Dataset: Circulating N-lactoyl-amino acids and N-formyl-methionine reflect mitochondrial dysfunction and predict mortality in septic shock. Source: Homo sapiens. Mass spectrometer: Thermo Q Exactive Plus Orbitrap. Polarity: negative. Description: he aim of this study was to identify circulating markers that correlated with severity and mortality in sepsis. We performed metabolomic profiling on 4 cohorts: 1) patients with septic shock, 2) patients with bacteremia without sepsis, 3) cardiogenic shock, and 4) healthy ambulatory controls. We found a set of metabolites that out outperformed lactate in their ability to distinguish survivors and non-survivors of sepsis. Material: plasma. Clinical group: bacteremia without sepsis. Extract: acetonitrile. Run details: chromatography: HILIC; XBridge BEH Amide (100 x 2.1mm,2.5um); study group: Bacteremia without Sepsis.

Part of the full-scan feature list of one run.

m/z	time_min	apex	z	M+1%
586.974	6.20	8.7e5	-	-
739.501	6.20	5.9e5	-	-
809.021	6.20	5.7e5	2	60
768.020	6.20	5.7e5	-	-
106.986	6.20	5.3e5	-	-
850.023	6.20	5.1e5	-	-
79.451	6.20	4.6e5	-	-
647.972	6.20	4.0e5	-	-
729.975	6.20	3.9e5	-	-
183.013	6.20	3.3e5	-	-
903.507	6.20	3.3e5	-	-
802.953	6.20	3.1e5	-	-
73.002	6.20	2.9e5	-	-
386.773	6.20	2.5e5	-	-
821.504	6.20	2.3e5	-	-
966.958	6.20	2.3e5	1	88
879.545	6.20	2.3e5	-	-
387.284	6.20	2.0e5	-	-
452.014	6.22	1.1e6	-	-
791.982	6.22	1.0e6	-	-
70.340	6.22	9.8e5	-	-
127.997	6.22	8.2e5	-	-
862.003	6.22	7.9e5	-	-
832.983	6.22	7.8e5	2	56
727.019	6.22	7.1e5	-	-
657.498	6.22	6.9e5	-	-
914.986	6.22	4.8e5	2	57
669.479	6.22	4.6e5	-	-
873.984	6.22	4.6e5	-	-
545.972	6.22	4.4e5	-	-
838.042	6.22	3.8e5	2	59
792.483	6.22	3.6e5	-	-
885.963	6.22	3.5e5	-	-
645.016	6.22	3.4e5	-	-
606.970	6.22	3.4e5	-	-
96.759	6.22	3.3e5	-	-
673.028	6.22	3.2e5	-	-
891.024	6.22	3.1e5	-	-
815.943	6.22	2.9e5	-	-
721.959	6.22	2.8e5	-	-
82.114	6.22	2.3e5	-	-
701.023	6.22	2.1e5	-	-
88.563	6.22	1.7e5	-	-
691.194	6.22	1.4e5	-	-
762.960	6.24	9.8e5	-	-
778.992	6.24	8.2e5	-	-
533.992	6.24	6.5e5	-	-
553.988	6.24	5.5e5	-	-
616.497	6.24	5.4e5	-	-
860.994	6.24	4.6e5	-	-
117.259	6.24	1.7e5	-	-
108.007	6.24	1.6e5	-	-
532.983	6.26	7.5e5	-	-
413.170	6.26	4.1e5	-	-
91.030	6.26	1.5e5	-	-
278.986	6.26	1.4e5	-	-
450.980	6.28	7.6e5	-	-
368.976	6.28	7.3e5	-	-
286.974	6.28	6.6e5	-	-
215.033	6.30	1.1e6	-	-
193.035	6.30	1.1e6	-	-
131.046	6.30	9.1e5	-	-
87.009	6.30	5.8e5	-	-
104.036	6.30	5.6e5	-	-
174.088	6.30	5.6e5	-	-
140.962	6.30	5.3e5	-	-
118.051	6.30	4.8e5	-	-
76.970	6.30	3.6e5	-	-
113.024	6.30	2.7e5	-	-
84.009	6.30	2.3e5	-	-
99.009	6.30	2.0e5	-	-
125.024	6.30	1.8e5	-	-
255.233	6.30	1.7e5	-	-
262.104	6.30	1.2e5	-	-
76.032	6.30	1.1e5	-	-
370.980	6.30	7.3e4	-	-
117.056	6.30	4.5e4	-	-
581.044	6.32	7.2e5	1	30
73.030	6.32	6.4e5	-	-
101.025	6.32	6.0e5	-	-
166.984	6.32	4.5e5	-	-
539.033	6.32	2.4e5	-	-
221.066	6.32	2.3e5	-	-
112.052	6.32	2.2e5	-	-
131.035	6.32	2.1e5	-	-
377.085	6.32	2.1e5	-	-
143.035	6.32	2.1e5	-	-
71.014	6.32	1.8e5	-	-
357.029	6.32	1.7e5	-	-
158.939	6.32	1.5e5	-	-
80.012	6.32	1.5e5	-	-
114.020	6.32	1.4e5	-	-
605.005	6.32	1.2e5	-	-
160.061	6.32	1.2e5	-	-
115.076	6.32	1.1e5	-	-
128.035	6.32	1.1e5	-	-
97.030	6.32	1.1e5	-	-
171.066	6.32	7.6e4	-	-
105.047	6.32	7.2e4	-	-
688.010	6.32	4.8e4	-	-
671.077	6.34	8.8e5	1	47
693.058	6.34	6.4e5	1	58
147.030	6.34	5.1e5	-	-
132.030	6.34	3.5e5	-	-
395.056	6.34	3.5e5	-	-
431.022	6.34	3.4e5	1	29
115.004	6.34	3.3e5	-	-
135.027	6.34	3.3e5	-	-
457.030	6.34	2.8e5	-	-
166.015	6.34	2.6e5	-	-
117.016	6.34	2.6e5	-	-
261.073	6.34	2.5e5	-	-
351.008	6.34	2.5e5	-	-
78.265	6.34	1.9e5	-	-
201.025	6.34	1.8e5	-	-
190.036	6.34	1.7e5	-	-
203.067	6.34	1.7e5	-	-
733.051	6.34	1.6e5	-	-
122.025	6.34	1.6e5	-	-
240.001	6.34	1.5e5	-	-
293.176	6.34	1.5e5	-	-
355.088	6.34	1.4e5	-	-
145.014	6.34	1.2e5	-	-
115.040	6.34	1.1e5	-	-
253.032	6.34	1.1e5	-	-
247.094	6.34	1.1e5	-	-
145.050	6.34	9.4e4	-	-
227.005	6.34	9.3e4	-	-
177.040	6.34	8.9e4	-	-
523.002	6.34	7.5e4	-	-
130.051	6.34	6.9e4	-	-
178.072	6.34	6.6e4	-	-
391.001	6.34	6.3e4	-	-
622.038	6.34	6.2e4	-	-
283.029	6.34	5.1e4	-	-
312.823	6.34	4.8e4	-	-
727.001	6.34	4.6e4	-	-
242.985	6.34	3.9e4	-	-
92.035	6.36	7.7e5	-	-
129.019	6.36	6.4e5	-	-
96.009	6.36	1.6e5	-	-
141.034	6.36	1.4e5	-	-
174.012	6.36	1.1e5	-	-
376.118	6.36	8.8e4	-	-
103.004	6.36	7.9e4	-	-
281.249	6.36	5.9e4	-	-
106.059	6.36	4.0e4	-	-
77.016	6.36	3.8e4	-	-
396.115	6.38	3.0e5	-	-
176.044	6.38	1.4e5	-	-
156.013	6.38	7.1e4	-	-
156.001	6.38	6.1e4	-	-
710.969	6.38	5.2e4	-	-
126.905	6.40	5.9e4	-	-
445.092	6.40	5.3e4	-	-
528.932	6.40	4.2e4	-	-
134.047	6.40	3.9e4	-	-
134.036	6.40	3.8e4	-	-
625.942	6.40	3.5e4	-	-
100.986	6.42	8.8e5	-	-
204.970	6.42	7.6e5	-	-
94.981	6.42	6.9e5	-	-
112.937	6.42	6.0e5	-	-
164.978	6.42	2.6e5	-	-
352.945	6.42	2.5e5	-	-
434.948	6.42	1.9e5	-	-
144.975	6.42	1.4e5	-	-
392.938	6.42	1.3e5	-	-
182.988	6.42	1.3e5	-	-
310.935	6.42	1.2e5	-	-
228.932	6.42	6.9e4	-	-
114.980	6.42	4.0e4	-	-
704.919	6.42	3.7e4	-	-
662.908	6.42	3.6e4	-	-
302.948	6.42	3.2e4	-	-
91.030	6.44	2.1e5	-	-
118.041	6.44	1.5e5	-	-
255.047	6.44	1.1e5	-	-
113.036	6.44	8.8e4	-	-
109.041	6.44	8.3e4	-	-
556.943	6.44	7.7e4	-	-
277.042	6.44	6.7e4	-	-
580.905	6.44	3.9e4	-	-
415.142	6.44	3.9e4	-	-
359.045	6.44	3.5e4	-	-
353.149	6.46	7.8e5	-	-
233.078	6.46	5.3e5	1	7
185.076	6.46	4.9e5	-	-
215.067	6.46	3.8e5	1	6
105.038	6.46	2.7e5	-	-
229.093	6.46	2.5e5	-	-
416.145	6.46	2.5e5	-	-
508.218	6.46	2.1e5	-	-
255.060	6.46	1.8e5	-	-
171.041	6.46	1.6e5	-	-
325.114	6.46	1.5e5	-	-
389.126	6.46	1.4e5	-	-
435.152	6.46	1.4e5	-	-
352.146	6.46	1.2e5	-	-
335.139	6.46	1.2e5	-	-
